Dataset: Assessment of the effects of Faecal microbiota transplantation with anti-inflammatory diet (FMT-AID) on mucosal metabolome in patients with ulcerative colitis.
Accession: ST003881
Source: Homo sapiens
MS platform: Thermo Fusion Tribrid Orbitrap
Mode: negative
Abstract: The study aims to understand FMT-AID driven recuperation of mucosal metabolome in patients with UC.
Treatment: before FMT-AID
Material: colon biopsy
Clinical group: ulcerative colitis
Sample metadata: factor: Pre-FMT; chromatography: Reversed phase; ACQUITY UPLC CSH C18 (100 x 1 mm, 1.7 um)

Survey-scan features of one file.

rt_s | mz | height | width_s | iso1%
539 | 283.1042 | 1.3e4 | 7 | -
539 | 345.2284 | 1.1e4 | 11 | -
539 | 411.2390 | 1.1e4 | 9 | -
539 | 116.9422 | 8.8e3 | 28 | -
539 | 286.9700 | 8.0e3 | 41 | -
541 | 91.0130 | 4.6e4 | 20 | -
541 | 166.0509 | 4.4e4 | 12 | -
541 | 469.2458 | 3.3e4 | 11 | -
541 | 450.2071 | 2.9e4 | 9 | -
541 | 90.9945 | 2.8e4 | 14 | -
541 | 477.1405 | 2.8e4 | 9 | -
541 | 287.1502 | 2.6e4 | 9 | -
541 | 213.1133 | 2.3e4 | 21 | -
541 | 283.1553 | 1.8e4 | 20 | -
541 | 262.9119 | 1.8e4 | 71 | -
541 | 154.9904 | 1.3e4 | 7 | -
541 | 316.2130 | 1.0e4 | 7 | -
541 | 130.9604 | 7.8e3 | 27 | -
543 | 431.1349 | 6.4e4 | 7 | -
543 | 253.1083 | 5.6e4 | 9 | -
543 | 209.0820 | 4.0e4 | 9 | -
543 | 341.1145 | 3.5e4 | 12 | -
543 | 189.9315 | 2.3e4 | 256 | -
543 | 148.9187 | 2.2e4 | 242 | -
543 | 102.9333 | 2.0e4 | 116 | -
543 | 241.1446 | 1.6e4 | 27 | -
543 | 84.9905 | 1.3e4 | 75 | -
543 | 104.9288 | 1.1e4 | 20 | -
543 | 117.9248 | 9.5e3 | 149 | -
545 | 504.1810 | 7.2e4 | 7 | -
545 | 365.0682 | 4.1e4 | 7 | -
545 | 299.0311 | 3.3e4 | 28 | -
545 | 452.9230 | 2.5e4 | 52 | -
545 | 479.1560 | 2.5e4 | 11 | -
545 | 213.0153 | 1.8e4 | 48 | -
545 | 243.9470 | 1.5e4 | 313 | -
545 | 320.8865 | 1.4e4 | 64 | -
545 | 221.9867 | 1.2e4 | 55 | -
545 | 429.1954 | 1.2e4 | 41 | -
545 | 398.8868 | 1.0e4 | 18 | -
545 | 249.9640 | 9.0e3 | 44 | -
545 | 205.0871 | 8.4e3 | 21 | -
546 | 286.1298 | 3.2e4 | 7 | -
546 | 417.2134 | 2.1e4 | 7 | -
546 | 197.0202 | 1.9e4 | 11 | -
546 | 183.0299 | 1.5e4 | 180 | -
546 | 148.9389 | 1.3e4 | 84 | -
546 | 285.1710 | 1.1e4 | 37 | -
546 | 362.9411 | 9.4e3 | 27 | -
546 | 215.0514 | 7.9e3 | 7 | -
546 | 155.0016 | 7.5e3 | 7 | -
548 | 169.0869 | 9.3e4 | 16 | -
548 | 235.0977 | 2.6e4 | 11 | -
548 | 676.1631 | 2.4e4 | 23 | -
548 | 396.8913 | 2.2e4 | 50 | -
548 | 475.1978 | 2.1e4 | 7 | -
548 | 500.2784 | 1.9e4 | 41 | -
548 | 125.0355 | 1.4e4 | 365 | -
548 | 458.8618 | 1.3e4 | 62 | -
548 | 183.1026 | 1.3e4 | 28 | -
548 | 582.8811 | 1.1e4 | 66 | -
548 | 374.9067 | 1.0e4 | 55 | -
548 | 273.1709 | 1.0e4 | 7 | -
548 | 112.0515 | 9.6e3 | 132 | -
550 | 325.1660 | 7.7e4 | 11 | 18
550 | 417.1557 | 7.6e4 | 14 | 16
550 | 431.1713 | 7.0e4 | 7 | -
550 | 384.9355 | 4.5e4 | 52 | -
550 | 446.9060 | 4.0e4 | 68 | -
550 | 193.9917 | 3.4e4 | 64 | -
550 | 289.0695 | 2.8e4 | 9 | -
550 | 326.9035 | 2.4e4 | 53 | -
550 | 226.9661 | 2.3e4 | 62 | -
550 | 306.9193 | 1.9e4 | 55 | -
550 | 375.2754 | 1.7e4 | 31 | -
550 | 255.0728 | 1.7e4 | 9 | -
550 | 330.8993 | 1.6e4 | 60 | -
550 | 203.1289 | 1.5e4 | 14 | -
550 | 267.0877 | 1.4e4 | 41 | -
550 | 517.1718 | 1.4e4 | 16 | -
550 | 160.9766 | 1.3e4 | 183 | -
550 | 211.0360 | 1.2e4 | 7 | -
550 | 464.8787 | 1.1e4 | 46 | -
550 | 512.2683 | 1.1e4 | 20 | -
550 | 407.1876 | 1.0e4 | 14 | -
550 | 238.0776 | 8.9e3 | 11 | -
552 | 316.9480 | 9.4e4 | 68 | -
552 | 260.9164 | 4.2e4 | 85 | -
552 | 328.9039 | 3.6e4 | 55 | -
552 | 237.1136 | 3.3e4 | 9 | -
552 | 291.1603 | 2.6e4 | 7 | -
552 | 469.2269 | 2.6e4 | 30 | -
552 | 383.2077 | 2.5e4 | 9 | -
552 | 353.1965 | 2.0e4 | 9 | -
552 | 299.9193 | 1.7e4 | 93 | -
552 | 394.8910 | 1.6e4 | 52 | -
552 | 461.1647 | 1.5e4 | 36 | -
552 | 211.1340 | 1.5e4 | 16 | -
552 | 261.1498 | 1.4e4 | 12 | -
552 | 509.2948 | 1.3e4 | 12 | -
552 | 287.6119 | 1.2e4 | 50 | -
552 | 367.1586 | 1.1e4 | 44 | -
552 | 520.9105 | 1.1e4 | 16 | -
552 | 130.9835 | 8.4e3 | 14 | -
554 | 481.2995 | 9.4e4 | 28 | 35
554 | 289.1059 | 8.1e4 | 7 | -
554 | 462.2992 | 4.8e4 | 30 | 26
554 | 194.9243 | 4.4e4 | 238 | -
554 | 225.1497 | 3.9e4 | 7 | -
554 | 238.9318 | 2.0e4 | 60 | -
554 | 199.1340 | 2.0e4 | 12 | -
554 | 464.3146 | 1.8e4 | 48 | -
554 | 371.2440 | 1.7e4 | 12 | -
554 | 625.2618 | 1.3e4 | 12 | -
554 | 232.9319 | 1.2e4 | 101 | -
554 | 371.1901 | 1.1e4 | 18 | -
554 | 523.3109 | 8.4e3 | 16 | -
554 | 509.2583 | 8.3e3 | 16 | -
554 | 159.9468 | 7.7e3 | 11 | -
555 | 357.0933 | 6.9e4 | 7 | -
555 | 453.2319 | 6.9e4 | 30 | -
555 | 551.3052 | 6.2e4 | 37 | 33
555 | 102.9566 | 6.0e4 | 318 | -
555 | 227.1290 | 5.3e4 | 14 | -
555 | 335.1016 | 4.3e4 | 7 | -
555 | 357.0619 | 3.2e4 | 11 | -
555 | 221.1183 | 2.2e4 | 11 | -
555 | 297.1709 | 1.8e4 | 12 | -
555 | 302.6336 | 1.4e4 | 20 | -
555 | 172.0801 | 1.2e4 | 7 | -
555 | 552.3673 | 9.8e3 | 18 | -
557 | 349.2022 | 9.3e4 | 7 | -
557 | 453.1324 | 5.4e4 | 9 | 25
557 | 510.2532 | 4.7e4 | 37 | -
557 | 431.2288 | 3.8e4 | 9 | -
557 | 90.9943 | 3.8e4 | 18 | -
557 | 437.2158 | 3.2e4 | 9 | -
557 | 411.2390 | 2.9e4 | 11 | -
557 | 297.1346 | 2.9e4 | 9 | -
557 | 317.1011 | 2.7e4 | 9 | -
557 | 327.1304 | 2.6e4 | 14 | -
557 | 399.2025 | 2.6e4 | 7 | -
557 | 281.1248 | 2.6e4 | 16 | -
557 | 472.2458 | 2.1e4 | 32 | -
557 | 267.1604 | 2.0e4 | 11 | -
557 | 307.1405 | 1.4e4 | 18 | -
557 | 188.9515 | 1.3e4 | 11 | -
557 | 152.0828 | 1.2e4 | 329 | -
557 | 309.1747 | 1.2e4 | 18 | -
557 | 344.1572 | 1.2e4 | 48 | -
557 | 325.2019 | 1.1e4 | 15 | -
557 | 100.9445 | 8.4e3 | 50 | -
557 | 102.9377 | 7.0e3 | 37 | -
559 | 383.2440 | 8.9e4 | 13 | 23
559 | 294.1842 | 6.3e4 | 7 | -
559 | 272.1869 | 5.6e4 | 7 | -
559 | 393.2283 | 4.0e4 | 11 | -
559 | 279.1603 | 3.0e4 | 7 | -
559 | 480.1514 | 2.1e4 | 11 | -
559 | 329.1145 | 1.7e4 | 7 | -
559 | 397.1694 | 1.6e4 | 31 | -
559 | 112.9990 | 1.4e4 | 55 | -
559 | 377.1067 | 1.3e4 | 34 | -
559 | 271.1553 | 1.2e4 | 39 | -
559 | 405.2051 | 1.2e4 | 9 | -
559 | 456.2512 | 1.2e4 | 21 | -
559 | 549.2887 | 8.5e3 | 16 | -
559 | 345.2283 | 7.7e3 | 12 | -
561 | 173.5387 | 8.7e4 | 9 | -
561 | 209.1547 | 4.0e4 | 7 | -
561 | 644.1935 | 4.0e4 | 7 | -
561 | 239.0926 | 3.8e4 | 7 | -
561 | 166.9985 | 3.4e4 | 155 | -
561 | 177.0920 | 3.4e4 | 9 | -
561 | 130.9286 | 1.3e4 | 34 | -
561 | 539.3421 | 1.2e4 | 23 | -
561 | 255.1603 | 1.1e4 | 11 | -
561 | 100.9351 | 9.4e3 | 39 | -
562 | 73.3519 | 8.9e4 | 7 | -
562 | 535.3102 | 8.2e4 | 28 | -
562 | 471.2424 | 8.0e4 | 32 | -
562 | 269.1396 | 7.8e4 | 11 | -
562 | 650.1395 | 7.6e4 | 7 | -
562 | 293.1796 | 7.6e4 | 25 | -
562 | 419.2053 | 7.1e4 | 7 | -
562 | 333.2073 | 5.5e4 | 7 | -
562 | 375.1850 | 4.5e4 | 14 | -
562 | 91.0050 | 4.2e4 | 50 | -
562 | 118.9267 | 4.0e4 | 557 | -
562 | 497.2946 | 3.7e4 | 28 | -
562 | 750.1377 | 3.7e4 | 9 | -
562 | 668.1708 | 3.0e4 | 7 | 53
562 | 515.3050 | 2.7e4 | 23 | -
562 | 527.3051 | 2.6e4 | 23 | -
562 | 257.1396 | 1.9e4 | 21 | -
562 | 238.0722 | 1.5e4 | 9 | -
562 | 245.0490 | 1.4e4 | 64 | -
562 | 301.1658 | 1.4e4 | 12 | -
562 | 399.1849 | 1.3e4 | 41 | -
562 | 556.3308 | 1.3e4 | 32 | -
562 | 513.2896 | 1.1e4 | 23 | -
562 | 355.1675 | 1.1e4 | 22 | -
562 | 526.2842 | 1.1e4 | 7 | -
562 | 327.1640 | 1.1e4 | 23 | -
562 | 496.3099 | 9.8e3 | 13 | -
564 | 455.2477 | 4.9e4 | 32 | -
564 | 327.2178 | 2.3e4 | 20 | -
564 | 555.3366 | 1.4e4 | 20 | -
564 | 521.3308 | 1.2e4 | 20 | -
564 | 257.1759 | 1.2e4 | 18 | -
564 | 213.9639 | 1.1e4 | 100 | -
564 | 337.1844 | 1.0e4 | 9 | -
564 | 116.9144 | 8.5e3 | 14 | -
564 | 116.9421 | 7.5e3 | 14 | -
566 | 403.1896 | 6.1e4 | 7 | -
566 | 430.2082 | 3.3e4 | 7 | -
566 | 233.1184 | 2.0e4 | 20 | -
566 | 499.1643 | 1.8e4 | 7 | -
566 | 421.2217 | 1.6e4 | 7 | -
566 | 130.9468 | 1.5e4 | 18 | -
568 | 227.0481 | 7.1e4 | 9 | -
568 | 267.1140 | 3.2e4 | 7 | -
568 | 91.0136 | 2.9e4 | 20 | -
568 | 394.2966 | 2.6e4 | 7 | -
568 | 311.1860 | 1.8e4 | 29 | -
568 | 218.9635 | 1.7e4 | 61 | -
568 | 307.1550 | 1.2e4 | 7 | -
570 | 464.2766 | 7.0e4 | 10 | -
570 | 280.0617 | 6.4e4 | 7 | -
570 | 316.9480 | 5.8e4 | 18 | -
570 | 191.1077 | 5.6e4 | 9 | -
570 | 378.9186 | 4.7e4 | 18 | -
570 | 795.5040 | 3.7e4 | 7 | 51
570 | 421.2703 | 3.6e4 | 9 | -
570 | 105.0623 | 3.5e4 | 9 | -
570 | 105.1880 | 2.5e4 | 7 | -
570 | 384.9357 | 2.2e4 | 14 | -
570 | 191.9463 | 1.9e4 | 11 | -
570 | 446.9056 | 1.7e4 | 12 | -
570 | 105.0634 | 1.6e4 | 9 | -
570 | 105.3130 | 1.6e4 | 7 | -
570 | 358.2131 | 1.5e4 | 7 | -
570 | 326.9034 | 1.4e4 | 19 | -
570 | 372.9020 | 1.4e4 | 16 | -
570 | 318.3535 | 1.1e4 | 7 | -
571 | 462.2603 | 1.3e4 | 9 | -
571 | 215.1653 | 9.3e3 | 13 | -
573 | 315.1814 | 3.2e4 | 9 | -
573 | 211.1340 | 2.7e4 | 13 | -
573 | 714.4531 | 1.9e4 | 10 | -
575 | 329.1526 | 8.7e4 | 7 | -
575 | 377.1583 | 8.1e4 | 7 | -
575 | 227.1289 | 5.8e4 | 14 | -
575 | 195.1390 | 5.7e4 | 7 | -
575 | 220.1468 | 3.9e4 | 7 | -
575 | 310.1553 | 3.4e4 | 9 | -
575 | 255.0795 | 2.7e4 | 7 | -
575 | 504.2020 | 2.4e4 | 14 | -
575 | 130.9603 | 1.1e4 | 37 | -
577 | 249.0985 | 5.9e4 | 9 | -
577 | 311.0811 | 5.5e4 | 9 | -
577 | 347.1298 | 5.4e4 | 9 | -
577 | 210.0772 | 4.9e4 | 7 | -
577 | 397.2596 | 4.8e4 | 16 | 24
577 | 407.1152 | 4.7e4 | 9 | -
577 | 287.2230 | 4.7e4 | 16 | -
577 | 371.1386 | 4.6e4 | 9 | -
577 | 417.1444 | 4.0e4 | 14 | -
577 | 337.1660 | 2.4e4 | 11 | -
577 | 356.1605 | 2.2e4 | 7 | -
577 | 409.1119 | 1.9e4 | 9 | -
577 | 283.1917 | 1.6e4 | 23 | -
577 | 434.1338 | 1.6e4 | 9 | -
577 | 217.1446 | 1.3e4 | 13 | -
577 | 299.1865 | 1.1e4 | 11 | -
579 | 447.1344 | 7.0e4 | 18 | -
579 | 169.1233 | 6.2e4 | 7 | -
579 | 401.1944 | 4.4e4 | 7 | -
579 | 315.1967 | 4.0e4 | 7 | -
579 | 377.2335 | 2.5e4 | 14 | -
579 | 172.9579 | 2.3e4 | 48 | -
579 | 325.2020 | 2.1e4 | 11 | -
579 | 704.3374 | 2.0e4 | 16 | -
579 | 112.9876 | 9.8e3 | 21 | -
579 | 209.9900 | 9.7e3 | 14 | -
580 | 852.3335 | 7.8e4 | 5 | -
580 | 506.3252 | 2.6e4 | 25 | -
580 | 355.2490 | 1.9e4 | 9 | -
580 | 568.3348 | 1.3e4 | 21 | -
580 | 654.3086 | 1.2e4 | 20 | -
580 | 560.3301 | 1.2e4 | 13 | -
580 | 377.1067 | 9.7e3 | 14 | -
582 | 343.1399 | 6.4e4 | 9 | -
582 | 91.0056 | 3.8e4 | 12 | -
582 | 491.2289 | 3.5e4 | 7 | -
582 | 91.0129 | 3.4e4 | 30 | -
582 | 255.1604 | 1.6e4 | 14 | -
582 | 392.2079 | 1.1e4 | 13 | -
582 | 157.0868 | 9.9e3 | 12 | -
584 | 413.2210 | 5.1e4 | 21 | -
584 | 179.0713 | 4.3e4 | 14 | -
584 | 227.1653 | 4.1e4 | 7 | -
584 | 558.3334 | 3.8e4 | 20 | -
584 | 381.2648 | 3.3e4 | 14 | -
584 | 295.1553 | 3.1e4 | 7 | -
584 | 247.1705 | 2.0e4 | 14 | -
584 | 193.0999 | 1.7e4 | 37 | -
584 | 297.1708 | 1.6e4 | 11 | -
584 | 357.2648 | 1.6e4 | 7 | -
584 | 130.9288 | 1.3e4 | 21 | -
584 | 568.3877 | 1.2e4 | 9 | -
584 | 343.2491 | 1.0e4 | 18 | -
586 | 331.1916 | 6.2e4 | 7 | -
586 | 395.2206 | 3.6e4 | 16 | -
586 | 383.1841 | 3.5e4 | 7 | -
586 | 476.1824 | 2.4e4 | 20 | -
586 | 173.1182 | 1.4e4 | 21 | -
586 | 375.2178 | 1.4e4 | 7 | -
586 | 427.1582 | 1.1e4 | 9 | -
586 | 201.1133 | 9.8e3 | 20 | -
587 | 535.2661 | 4.8e4 | 7 | -
587 | 387.1944 | 3.4e4 | 9 | -
587 | 213.1497 | 3.2e4 | 9 | -
587 | 508.3404 | 1.3e4 | 20 | -
589 | 249.1498 | 7.6e4 | 7 | -
589 | 421.1556 | 6.9e4 | 7 | -
589 | 349.2021 | 4.4e4 | 18 | -
591 | 480.2862 | 2.8e4 | 21 | -
591 | 291.1455 | 2.1e4 | 12 | -
593 | 464.3019 | 4.5e4 | 7 | -
593 | 222.0773 | 3.1e4 | 7 | -
593 | 359.2228 | 2.7e4 | 29 | -
593 | 303.2212 | 2.0e4 | 9 | -
593 | 329.2396 | 1.8e4 | 16 | -
593 | 481.3316 | 1.2e4 | 9 | -
595 | 241.1446 | 5.8e4 | 12 | -
595 | 173.5378 | 5.6e4 | 14 | -
595 | 451.1641 | 5.2e4 | 23 | -
595 | 257.1759 | 4.4e4 | 9 | -
595 | 311.1357 | 3.8e4 | 7 | -
595 | 432.1611 | 2.5e4 | 23 | -
595 | 303.2900 | 2.2e4 | 12 | -
595 | 717.4380 | 1.9e4 | 14 | -
595 | 610.2677 | 1.8e4 | 21 | -
595 | 538.2682 | 1.8e4 | 12 | -
595 | 709.3988 | 1.7e4 | 11 | -
596 | 361.2387 | 6.3e4 | 11 | -
596 | 488.3146 | 6.2e4 | 21 | 26
596 | 580.2351 | 5.9e4 | 16 | 35
596 | 490.1663 | 5.4e4 | 21 | 31
596 | 616.2847 | 5.0e4 | 21 | 28
596 | 961.6284 | 4.0e4 | 11 | 43
596 | 349.2385 | 3.9e4 | 21 | -
596 | 678.4855 | 3.6e4 | 18 | 48
596 | 607.4736 | 3.3e4 | 16 | 41
596 | 374.3277 | 3.0e4 | 7 | -
596 | 439.2077 | 2.8e4 | 20 | -
596 | 480.1926 | 2.6e4 | 14 | -
596 | 501.1783 | 1.8e4 | 20 | -
596 | 120.0770 | 1.5e4 | 16 | -
596 | 238.0721 | 1.4e4 | 7 | -
596 | 691.4252 | 1.3e4 | 7 | -
596 | 448.1381 | 1.2e4 | 41 | -
596 | 806.5022 | 1.2e4 | 9 | -
596 | 231.0515 | 1.2e4 | 14 | -
596 | 642.4052 | 1.1e4 | 23 | -
598 | 574.4227 | 9.2e4 | 37 | -
598 | 433.1911 | 9.2e4 | 21 | 29
598 | 201.1496 | 7.4e4 | 9 | -
598 | 449.1625 | 6.1e4 | 11 | -
598 | 395.1748 | 5.2e4 | 11 | -
598 | 690.3963 | 4.8e4 | 12 | 57
598 | 334.0910 | 4.6e4 | 7 | -
598 | 480.3297 | 4.2e4 | 21 | -
598 | 391.1203 | 4.1e4 | 7 | -
598 | 243.1967 | 3.8e4 | 7 | -
598 | 414.1856 | 3.2e4 | 12 | -
598 | 343.2127 | 2.8e4 | 9 | -
598 | 302.0803 | 2.7e4 | 7 | -
598 | 303.1752 | 2.0e4 | 16 | -
598 | 661.3717 | 1.8e4 | 21 | -
598 | 480.3398 | 1.6e4 | 11 | -
598 | 265.1572 | 1.5e4 | 29 | -
598 | 376.9855 | 1.5e4 | 7 | -
598 | 437.2409 | 1.2e4 | 14 | -
598 | 530.3249 | 1.0e4 | 7 | -
600 | 453.1594 | 2.0e4 | 23 | -
600 | 448.1559 | 1.6e4 | 14 | -
600 | 327.2183 | 1.4e4 | 9 | -
602 | 500.2785 | 3.9e4 | 18 | -
602 | 351.1667 | 3.8e4 | 7 | -
602 | 422.1324 | 3.4e4 | 16 | -
602 | 303.2229 | 3.1e4 | 16 | -
602 | 377.1065 | 1.7e4 | 36 | -
602 | 255.1244 | 1.2e4 | 29 | -
602 | 361.2059 | 1.2e4 | 36 | -
604 | 264.0879 | 3.5e4 | 7 | -
604 | 575.4263 | 3.1e4 | 37 | -
604 | 435.2966 | 2.3e4 | 9 | -
604 | 591.4130 | 1.1e4 | 11 | -
